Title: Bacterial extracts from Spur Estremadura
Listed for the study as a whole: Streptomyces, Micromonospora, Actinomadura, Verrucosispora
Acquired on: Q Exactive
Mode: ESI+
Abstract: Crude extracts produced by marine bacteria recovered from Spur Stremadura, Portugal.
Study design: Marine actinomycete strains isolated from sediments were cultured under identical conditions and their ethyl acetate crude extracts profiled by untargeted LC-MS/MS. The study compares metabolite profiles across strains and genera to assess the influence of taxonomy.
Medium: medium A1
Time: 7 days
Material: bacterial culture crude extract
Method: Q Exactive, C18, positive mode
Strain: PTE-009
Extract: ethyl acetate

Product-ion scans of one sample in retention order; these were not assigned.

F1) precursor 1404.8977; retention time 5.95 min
81.0341 <36>, 109.0287 <100>, 115.0754 <21>
117.0912 <28>, 139.0753 <13>, 167.0702 <67>
175.1325 <14>, 225.1120 <21>, 359.2073 <14>
417.2474 <13>

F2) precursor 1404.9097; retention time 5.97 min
81.0341 <45>, 109.0287 <100>, 115.0759 <20>
117.0912 <29>, 167.0702 <60>, 175.1333 <12>
185.0813 <11>, 225.1120 <16>, 301.1649 <13>
359.2065 <16>

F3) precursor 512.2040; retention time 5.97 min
93.0702 <6>, 121.1012 <100>, 135.1167 <12>
163.1115 <15>, 179.0336 <10>, 181.1221 <61>
191.0336 <25>, 207.0285 <82>, 261.0752 <7>
297.0520 <20>

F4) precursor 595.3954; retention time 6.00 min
147.0802 <12>, 161.0959 <51>, 175.1115 <19>
189.1271 <13>, 203.1429 <11>, 259.2053 <9>
406.2947 <100>, 448.3051 <45>

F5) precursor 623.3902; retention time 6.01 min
147.0803 <12>, 161.0959 <39>, 175.1116 <39>
189.1272 <18>, 203.1428 <4>, 245.1897 <10>
434.2897 <100>

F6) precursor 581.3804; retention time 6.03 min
87.0446 <5>, 147.0803 <15>, 161.0959 <41>
175.1116 <30>, 189.1273 <16>, 203.1428 <4>
245.1898 <12>, 392.2791 <100>, 434.2896 <43>

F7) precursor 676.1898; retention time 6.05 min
89.0602 <37>, 133.0858 <5>, 149.0233 <100>
178.1462 <7>, 193.0496 <24>, 237.0754 <22>
281.1017 <21>, 473.1441 <57>

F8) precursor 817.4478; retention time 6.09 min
87.0445 <12>, 105.0701 <6>, 147.0803 <14>
161.0959 <49>, 175.1116 <47>, 189.1272 <20>
245.1898 <12>, 374.2683 <9>, 392.2791 <100>
670.3580 <29>

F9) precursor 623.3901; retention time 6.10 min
147.0802 <15>, 161.0959 <36>, 175.1116 <26>
189.1272 <18>, 203.1429 <5>, 245.1896 <11>
434.2896 <100>

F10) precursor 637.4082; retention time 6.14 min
91.0547 <13>, 147.0803 <10>, 161.0960 <46>
175.1116 <23>, 189.1272 <11>, 203.1429 <9>
259.2053 <7>, 319.1652 <5>, 437.2069 <8>
448.3053 <100>

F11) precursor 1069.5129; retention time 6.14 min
87.0445 <42>, 105.0703 <18>, 119.0857 <11>
147.0805 <33>, 161.0960 <100>, 175.1117 <60>
189.1271 <28>, 245.1896 <15>, 374.2689 <25>
906.4265 <42>

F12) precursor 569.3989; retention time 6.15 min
147.0803 <11>, 161.0959 <37>, 175.1116 <40>
189.1272 <18>, 203.1429 <4>, 245.1897 <11>
380.2945 <10>, 434.2897 <100>

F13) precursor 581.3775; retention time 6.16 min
105.0701 <4>, 147.0803 <13>, 161.0959 <44>
175.1116 <38>, 189.1272 <21>, 203.1428 <4>
245.1898 <14>, 392.2792 <100>, 434.2898 <46>

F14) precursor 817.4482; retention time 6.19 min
87.0446 <5>, 105.0702 <5>, 147.0803 <13>
161.0960 <40>, 175.1116 <31>, 189.1272 <17>
203.1432 <4>, 245.1898 <10>, 392.2792 <100>
670.3583 <24>

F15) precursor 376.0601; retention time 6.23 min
98.9846 <100>, 130.1591 <10>, 139.0155 <5>
174.9921 <13>, 176.9890 <24>, 252.9971 <14>
254.9941 <6>, 331.0021 <8>, 341.1321 <4>

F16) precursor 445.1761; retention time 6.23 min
93.0703 <100>, 107.0858 <70>, 135.1168 <62>
255.0649 <34>, 309.0523 <46>, 310.0601 <60>
311.0679 <37>, 323.0678 <64>, 427.2119 <66>
445.1736 <39>

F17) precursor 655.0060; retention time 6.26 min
98.9845 <100>, 174.9920 <31>, 176.9888 <6>
250.9998 <14>, 252.9967 <7>

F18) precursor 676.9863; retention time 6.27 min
98.9846 <27>, 117.0912 <4>, 139.0154 <7>
174.9921 <6>, 176.9890 <5>, 272.9818 <21>
274.9789 <10>, 348.9898 <100>, 350.9869 <94>

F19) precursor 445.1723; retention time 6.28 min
93.0703 <30>, 107.0858 <23>, 135.1168 <19>
255.0650 <13>, 273.0753 <10>, 309.0519 <13>
310.0598 <15>, 311.0673 <10>, 323.0681 <20>
427.2113 <100>

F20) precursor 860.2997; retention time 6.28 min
89.0602 <34>, 117.0550 <10>, 149.0233 <100>
193.0495 <60>, 237.0753 <16>, 265.0703 <11>
281.1018 <22>, 309.0965 <58>, 473.1439 <27>
545.1666 <15>

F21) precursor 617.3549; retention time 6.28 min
84.0813 <49>, 91.0547 <35>, 102.0917 <12>
165.1021 <23>, 200.1643 <12>, 201.1232 <65>
220.1332 <28>, 299.1962 <29>, 319.1648 <40>
417.2380 <100>

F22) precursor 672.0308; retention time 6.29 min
98.9845 <100>, 174.9921 <42>, 176.9890 <7>
250.9999 <23>, 252.9969 <12>, 327.0078 <19>
329.0048 <18>

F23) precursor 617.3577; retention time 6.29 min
84.0813 <47>, 91.0547 <32>, 102.0917 <14>
165.1022 <23>, 200.1645 <15>, 201.1233 <67>
220.1330 <27>, 299.1960 <30>, 319.1652 <38>
417.2381 <100>

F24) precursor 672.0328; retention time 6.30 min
98.9845 <100>, 174.9920 <40>, 176.9889 <8>
250.9999 <24>, 252.9968 <12>, 327.0077 <18>
329.0048 <19>

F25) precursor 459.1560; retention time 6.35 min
93.0703 <19>, 203.0337 <32>, 231.0287 <53>
257.0806 <25>, 258.0838 <18>, 259.0600 <21>
285.0755 <15>, 321.0521 <100>, 351.1223 <16>
441.1460 <34>

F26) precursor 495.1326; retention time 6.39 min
93.0704 <37>, 119.0857 <54>, 133.1012 <45>
203.0338 <85>, 259.0601 <42>, 293.0560 <36>
323.0687 <45>, 351.1230 <40>, 459.1542 <40>
495.1260 <100>

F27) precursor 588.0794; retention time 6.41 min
98.9845 <14>, 139.0154 <100>, 215.0232 <20>
217.0202 <6>, 291.0310 <7>, 293.0281 <6>
543.0209 <4>

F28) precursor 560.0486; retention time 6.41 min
98.9845 <14>, 139.0154 <100>, 215.0232 <17>
217.0201 <5>, 291.0310 <5>, 293.0280 <5>

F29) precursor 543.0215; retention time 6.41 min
98.9845 <18>, 139.0154 <100>, 215.0233 <14>
217.0203 <5>

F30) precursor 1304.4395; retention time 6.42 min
89.0602 <34>, 133.0859 <12>, 149.0232 <100>
193.0494 <84>, 237.0754 <27>, 281.1016 <30>
473.1436 <13>
